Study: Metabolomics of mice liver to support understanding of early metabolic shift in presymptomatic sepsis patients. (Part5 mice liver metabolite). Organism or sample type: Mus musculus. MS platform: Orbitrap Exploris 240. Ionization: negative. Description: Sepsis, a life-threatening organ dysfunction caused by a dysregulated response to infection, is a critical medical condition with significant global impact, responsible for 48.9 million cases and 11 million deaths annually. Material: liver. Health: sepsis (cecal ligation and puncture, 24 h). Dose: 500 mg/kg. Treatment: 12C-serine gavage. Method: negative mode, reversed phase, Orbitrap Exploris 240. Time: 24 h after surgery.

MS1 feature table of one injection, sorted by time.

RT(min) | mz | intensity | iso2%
6.71 | 364.188 | 8.6e4 | -
6.71 | 440.035 | 8.0e4 | -
6.71 | 368.177 | 7.5e4 | -
6.71 | 792.408 | 6.5e4 | -
6.71 | 389.186 | 5.3e4 | -
6.71 | 723.314 | 5.0e4 | -
6.71 | 699.863 | 4.0e4 | -
6.71 | 452.183 | 4.0e4 | -
6.72 | 435.238 | 9.0e4 | -
6.72 | 462.257 | 5.1e4 | -
6.72 | 521.335 | 4.3e4 | -
6.73 | 415.220 | 1.1e5 | -
6.73 | 404.192 | 1.0e5 | -
6.73 | 405.251 | 8.8e4 | -
6.73 | 406.235 | 8.7e4 | -
6.73 | 332.165 | 6.1e4 | -
6.74 | 225.008 | 2.1e5 | -
6.74 | 350.172 | 1.8e5 | -
6.74 | 371.230 | 1.4e5 | -
6.74 | 341.935 | 1.0e5 | -
6.74 | 646.848 | 8.2e4 | -
6.74 | 518.335 | 6.5e4 | -
6.74 | 357.011 | 5.6e4 | -
6.74 | 331.906 | 5.2e4 | -
6.74 | 573.326 | 4.3e4 | -
6.74 | 478.214 | 4.0e4 | -
6.75 | 718.363 | 2.9e5 | -
6.75 | 259.130 | 2.5e5 | -
6.75 | 879.446 | 1.9e5 | -
6.75 | 121.029 | 1.2e5 | -
6.75 | 487.161 | 1.2e5 | -
6.75 | 452.238 | 1.0e5 | -
6.75 | 207.012 | 9.8e4 | -
6.75 | 334.177 | 9.6e4 | -
6.75 | 753.883 | 8.5e4 | -
6.75 | 401.241 | 8.3e4 | -
6.75 | 374.222 | 7.8e4 | -
6.75 | 565.177 | 7.5e4 | -
6.75 | 384.251 | 6.6e4 | -
6.75 | 840.937 | 5.0e4 | -
